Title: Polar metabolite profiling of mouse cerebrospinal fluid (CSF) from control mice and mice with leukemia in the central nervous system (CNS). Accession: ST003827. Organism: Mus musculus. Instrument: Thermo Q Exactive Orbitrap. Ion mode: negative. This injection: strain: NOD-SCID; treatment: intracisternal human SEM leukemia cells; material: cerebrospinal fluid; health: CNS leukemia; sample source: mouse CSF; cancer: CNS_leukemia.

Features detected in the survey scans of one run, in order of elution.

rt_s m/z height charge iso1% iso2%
542 271.057 5.0e5 - - -
543 351.093 3.3e6 - - -
544 161.046 3.9e6 - - -
544 262.057 3.1e6 - - -
544 291.072 2.9e6 - - -
544 343.042 2.3e6 - - -
544 339.096 2.1e6 - - -
544 215.020 1.1e6 - - -
544 339.102 8.8e5 - - -
544 509.096 8.5e5 - - -
544 206.031 8.4e5 - - -
544 451.022 8.2e5 - - -
544 149.046 8.2e5 - - -
544 523.111 7.4e5 - - -
544 294.083 7.4e5 - - -
544 359.120 6.3e5 - - -
544 216.051 6.1e5 - - -
544 527.044 5.5e5 - - -
544 319.078 4.7e5 - - -
546 310.067 4.7e6 - - -
546 354.057 4.3e6 1 17 -
546 411.095 2.7e6 1 20 -
546 393.068 2.6e6 - - -
546 367.069 2.5e6 - - -
546 249.025 1.8e6 - - -
546 428.030 1.7e6 - - -
546 293.068 1.2e6 - - -
546 207.051 1.0e6 - - -
546 343.033 9.5e5 - - -
546 466.088 9.2e5 - - -
546 389.073 8.3e5 - - -
546 170.046 6.8e5 - - -
546 366.073 6.6e5 - - -
546 421.063 6.4e5 - - -
546 339.240 5.9e5 - - -
546 381.048 5.7e5 - - -
546 100.012 5.4e5 - - -
546 299.041 5.2e5 - - -
546 118.015 5.0e5 - - -
546 394.081 5.0e5 - - -
546 527.123 4.9e5 - - -
546 227.020 4.8e5 - - -
546 338.905 4.5e5 - - -
547 352.094 2.1e6 - - -
547 497.096 1.1e6 - - -
547 375.057 5.5e6 - - -
547 438.094 3.5e6 - - -
547 467.085 3.5e6 1 16 -
547 263.041 2.8e6 - - -
547 381.084 2.2e6 - - -
547 84.009 2.1e6 - - -
547 309.916 1.7e6 - - -
547 420.068 1.3e6 - - -
547 135.034 1.2e6 - - -
547 403.052 1.2e6 - - -
547 347.062 1.2e6 - - -
547 380.064 1.1e6 - - -
547 408.084 9.9e5 - - -
547 381.104 9.9e5 - - -
547 95.014 9.5e5 - - -
547 383.064 9.0e5 - - -
547 361.078 8.0e5 - - -
547 280.067 7.5e5 - - -
547 222.062 7.2e5 - - -
547 263.022 6.5e5 - - -
547 82.954 6.4e5 - - -
547 169.062 6.4e5 - - -
547 189.041 6.1e5 - - -
547 392.064 6.0e5 - - -
547 250.057 5.8e5 - - -
547 97.029 5.5e5 - - -
547 346.079 5.5e5 - - -
547 125.002 5.4e5 - - -
547 465.105 5.2e5 - - -
547 539.106 5.1e5 - - -
547 245.078 4.9e5 - - -
547 245.040 4.9e5 - - -
547 469.101 4.8e5 - - -
547 367.106 4.7e5 - - -
547 256.046 4.7e5 - - -
549 321.083 5.6e6 1 15 -
549 143.035 4.2e6 - - -
549 377.054 2.1e6 - - -
549 135.025 1.8e6 - - -
549 131.035 1.4e6 - - -
549 158.046 1.3e6 - - -
549 351.074 1.1e6 - - -
549 457.084 9.5e5 - - -
549 481.100 8.8e5 - - -
549 433.044 8.5e5 - - -
549 181.014 7.1e5 - - -
549 397.080 6.4e5 - - -
549 241.035 6.3e5 - - -
549 185.987 6.0e5 - - -
549 100.988 5.6e5 - - -
549 410.084 5.3e5 - - -
549 285.083 4.6e5 - - -
550 418.068 2.0e6 - - -
550 385.042 1.6e6 1 19 -
550 453.106 1.1e6 - - -
550 453.070 9.1e5 - - -
550 260.041 6.6e5 - - -
550 281.030 6.1e5 - - -
550 325.058 5.4e5 - - -
550 406.100 4.6e5 - - -
550 142.015 3.3e6 - - -
550 350.082 1.9e6 - - -
550 289.056 1.4e6 - - -
550 391.052 1.2e6 - - -
550 282.062 1.1e6 1 30 -
550 192.051 1.0e6 - - -
550 112.040 1.0e6 - - -
550 421.080 6.9e5 - - -
550 364.069 6.7e5 - - -
550 127.040 5.8e5 - - -
550 334.059 5.3e5 - - -
550 264.044 5.0e5 - - -
550 466.073 4.9e5 - - -
551 323.079 5.7e5 - - -
552 437.075 2.2e6 1 17 -
552 357.047 2.1e6 - - -
552 417.048 1.4e6 1 7 -
552 86.025 1.3e6 - - -
552 407.064 1.1e6 - - -
552 128.007 8.3e5 - - -
552 205.035 8.2e5 - - -
552 178.992 7.1e5 - - -
552 339.036 6.8e5 - - -
552 173.046 6.0e5 - - -
552 433.099 5.6e5 - - -
552 549.090 4.7e5 - - -
553 379.033 2.7e6 1 13 -
553 125.024 4.0e6 - - -
553 379.070 3.3e6 - - -
553 141.019 2.6e6 - - -
553 465.070 2.6e6 - - -
553 109.041 2.5e6 - - -
553 246.034 2.3e6 1 18 -
553 445.043 2.2e6 - - -
553 362.042 1.7e6 - - -
553 266.088 1.5e6 - - -
553 353.993 1.4e6 - - -
553 135.026 1.4e6 - - -
553 389.054 1.2e6 - - -
553 112.052 1.0e6 - - -
553 378.074 8.7e5 - - -
553 378.037 8.7e5 - - -
553 328.068 8.2e5 - - -
553 371.083 7.1e5 - - -
553 444.047 6.8e5 - - -
553 123.009 4.8e5 - - -
553 395.047 4.7e5 - - -
555 362.993 3.3e6 - - -
555 364.991 3.2e6 - - -
555 257.981 3.2e6 - - -
555 426.937 2.3e6 - - -
555 275.013 2.3e6 - - -
555 140.035 2.2e6 - - -
555 305.032 1.7e6 - - -
555 160.062 1.7e6 - - -
555 259.984 1.5e6 - - -
555 142.051 1.4e6 - - -
555 464.073 7.2e5 - - -
555 191.011 7.0e5 - - -
555 97.029 6.0e5 - - -
555 437.058 5.9e5 - - -
555 249.042 5.6e5 - - -
555 391.069 5.3e5 - - -
555 405.029 4.7e5 - - -
556 383.047 4.2e6 1 15 -
556 277.037 1.3e6 - - -
557 127.051 3.2e6 - - -
557 115.040 1.0e6 - - -
557 346.056 8.0e5 - - -
557 338.017 5.6e5 - - -
557 191.027 4.6e5 - - -
558 390.037 1.7e6 - - -
558 364.042 6.8e5 - - -
558 425.003 6.0e5 - - -
558 264.072 3.7e6 1 12 -
558 130.999 1.7e6 - - -
558 82.030 1.2e6 - - -
558 191.029 8.5e5 - - -
558 87.045 7.0e5 - - -
558 168.030 6.5e5 - - -
558 149.036 6.0e5 - - -
558 125.044 6.0e5 - - -
558 342.062 5.6e5 - - -
558 446.047 4.9e5 - - -
560 395.064 1.4e6 - - -
560 113.036 9.6e5 - - -
560 139.051 6.6e5 - - -
561 218.039 9.1e5 - - -
561 393.079 8.9e5 1 8 -
561 361.023 7.7e5 - - -
561 449.075 7.3e5 - - -
561 387.038 6.7e5 - - -
561 300.073 5.7e5 - - -
561 125.036 5.1e5 - - -
561 125.995 4.8e5 - - -
561 172.062 4.5e5 - - -
563 339.057 4.5e6 - - -
563 349.059 3.4e6 1 11 -
563 257.981 1.6e6 - - -
563 341.073 1.4e6 - - -
563 348.063 8.4e5 - - -
563 231.062 8.0e5 - - -
563 165.019 7.0e5 - - -
563 429.049 5.8e5 - - -
563 111.020 5.4e5 - - -
563 166.070 5.2e5 - - -
563 437.094 4.9e5 - - -
563 411.104 4.7e5 - - -
563 304.036 4.5e5 - - -
564 319.048 1.8e6 - - -
565 175.017 2.7e6 - - -
565 374.042 2.5e6 - - -
565 175.033 2.4e6 - - -
565 175.031 1.9e6 - - -
565 406.009 1.9e6 - - -
565 359.043 1.4e6 - - -
565 300.040 1.3e6 - - -
565 421.063 1.1e6 - - -
565 345.027 9.2e5 - - -
565 211.001 8.2e5 - - -
565 198.041 7.5e5 - - -
565 317.052 6.8e5 - - -
565 163.051 6.3e5 - - -
565 188.020 5.9e5 - - -
565 197.994 5.8e5 - - -
565 367.071 4.8e5 - - -
565 134.988 4.8e5 - - -
565 181.072 4.7e5 - - -
565 112.988 4.5e5 - - -
566 165.067 5.6e6 - - -
566 351.057 3.6e6 - - -
566 317.032 2.8e6 1 9 -
566 134.046 1.8e6 - - -
566 347.043 1.6e6 1 16 -
566 379.052 1.1e6 - - -
566 116.007 7.2e5 - - -
566 147.056 6.9e5 - - -
566 131.046 6.6e5 - - -
566 179.046 6.2e5 - - -
566 174.017 6.2e5 - - -
566 366.068 6.0e5 - - -
566 164.035 5.2e5 - - -
566 177.067 4.9e5 - - -
566 365.036 4.6e5 - - -
566 214.996 4.5e5 - - -
568 123.056 4.1e6 - - -
568 175.018 2.8e6 - - -
568 200.056 2.6e6 - - -
568 355.052 2.0e6 - - -
568 423.078 1.4e6 1 9 -
568 201.021 1.2e6 - - -
568 163.061 1.1e6 - - -
568 152.035 1.1e6 - - -
568 175.035 9.3e5 - - -
568 297.025 7.9e5 - - -
568 278.999 7.8e5 - - -
568 212.057 7.1e5 - - -
568 276.044 6.2e5 - - -
568 184.061 5.9e5 - - -
568 149.036 5.4e5 - - -
568 394.067 5.3e5 - - -
568 203.056 5.3e5 - - -
568 411.078 5.3e5 - - -
568 507.080 5.0e5 - - -
568 145.009 4.9e5 - - -
568 265.020 4.7e5 - - -
568 237.124 4.7e5 - - -
568 346.047 4.5e5 - - -
569 135.056 4.5e6 - - -
569 153.067 2.1e6 - - -
569 135.025 1.1e6 - - -
569 186.004 1.1e6 - - -
569 145.051 7.7e5 - - -
569 316.036 7.6e5 - - -
569 340.061 7.3e5 - - -
569 145.008 6.7e5 - - -
569 211.025 6.4e5 - - -
569 200.986 4.6e5 - - -
571 104.035 3.1e6 - - -
571 187.025 2.7e6 - - -
571 121.041 2.6e6 - - -
571 345.058 2.3e6 1 16 -
571 225.099 1.9e6 - - -
571 226.036 1.3e6 - - -
571 171.030 1.2e6 - - -
571 136.040 1.1e6 - - -
571 122.025 1.1e6 - - -
571 349.042 1.0e6 - - -
571 391.089 9.5e5 - - -
571 198.986 7.9e5 - - -
571 393.049 7.3e5 - - -
571 255.062 5.1e5 - - -
571 138.056 4.8e5 - - -
572 563.986 1.1e6 - - -
573 385.063 4.1e6 1 12 -
573 169.014 2.2e6 - - -
573 329.052 1.7e6 1 19 -
573 151.051 1.4e6 - - -
573 327.047 1.4e6 1 23 -
573 321.027 9.5e5 - - -
573 183.030 7.4e5 - - -
573 255.015 6.9e5 - - -
573 275.021 6.2e5 - - -
573 189.041 5.4e5 - - -
573 194.046 5.2e5 - - -
574 169.992 4.5e6 - - -
574 133.014 3.3e6 - - -
574 259.985 3.2e6 - - -
574 350.975 3.0e6 - - -
574 276.987 2.8e6 - - -
574 279.053 2.7e6 - - -
574 309.064 2.3e6 - - -
574 152.989 2.2e6 - - -
574 321.985 1.2e6 - - -
574 197.977 9.1e5 - - -
574 570.998 8.5e5 - - -
574 188.056 7.9e5 - - -
574 586.993 7.5e5 - - -
574 324.066 6.8e5 1 11 -
574 229.959 5.9e5 - - -
574 453.101 5.5e5 - - -
574 260.993 5.2e5 - - -
574 193.008 5.0e5 - - -
574 120.067 4.9e5 - - -
574 132.030 4.6e5 - - -
574 136.060 4.5e5 - - -
576 166.051 6.9e5 - - -
576 137.036 6.7e5 - - -
576 227.067 4.8e5 - - -
576 271.987 4.6e5 - - -
577 243.015 1.5e6 - - -
577 229.976 4.4e6 1 7 7
577 182.010 4.4e6 - - -
577 177.040 1.9e6 - - -
577 135.035 1.2e6 - - -
577 334.031 6.0e5 - - -
577 237.124 4.9e5 - - -
579 291.072 4.8e6 1 17 9
579 362.993 2.1e6 - - -
579 275.013 1.8e6 - - -
579 219.051 1.3e6 - - -
579 185.987 6.7e5 - - -
579 337.078 6.7e5 - - -
579 324.094 6.0e5 - - -
580 422.004 1.8e6 1 19 -
580 309.018 4.8e5 - - -
581 401.058 5.0e6 1 12 -
581 333.027 4.7e6 - - -
581 351.038 3.8e6 1 16 11
581 408.047 2.3e6 - - -
581 381.049 2.3e6 1 14 -
581 427.054 2.0e6 1 15 -
581 419.067 2.0e6 1 6 -
581 465.070 1.7e6 - - -
581 383.064 1.3e6 - - -
581 332.031 1.1e6 - - -
581 153.019 1.1e6 - - -
581 397.043 9.1e5 - - -
581 463.054 8.3e5 1 28 -
581 350.042 8.3e5 - - -
581 378.037 7.9e5 - - -
581 166.054 6.7e5 - - -
581 315.036 6.5e5 - - -
581 495.080 5.8e5 - - -
581 174.012 4.7e5 - - -
581 426.057 4.6e5 - - -
582 278.052 5.9e5 - - -
582 362.993 4.7e6 - - -
582 155.000 4.3e6 - - -
582 364.991 3.5e6 1 13 -
582 275.013 2.8e6 - - -
582 426.938 2.7e6 1 21 14
582 350.975 1.7e6 - - -
582 100.986 1.3e6 - - -
582 135.025 1.1e6 - - -
582 369.047 6.6e5 - - -
582 249.042 5.9e5 - - -
584 405.068 4.1e6 - - -
584 74.025 3.2e6 - - -
584 292.067 2.4e6 - - -
584 257.030 1.4e6 - - -
584 382.100 7.7e5 - - -
584 297.883 7.3e5 - - -
584 108.042 7.0e5 - - -
584 435.060 6.3e5 - - -
584 244.046 5.8e5 - - -
584 179.046 5.4e5 - - -
584 343.030 5.3e5 - - -
584 118.999 5.2e5 - - -
584 132.030 5.2e5 - - -
584 178.992 4.5e5 - - -
585 321.047 3.7e6 1 20 -
585 259.046 1.7e6 - - -
585 257.981 5.4e6 - - -
585 304.068 3.2e6 1 13 -
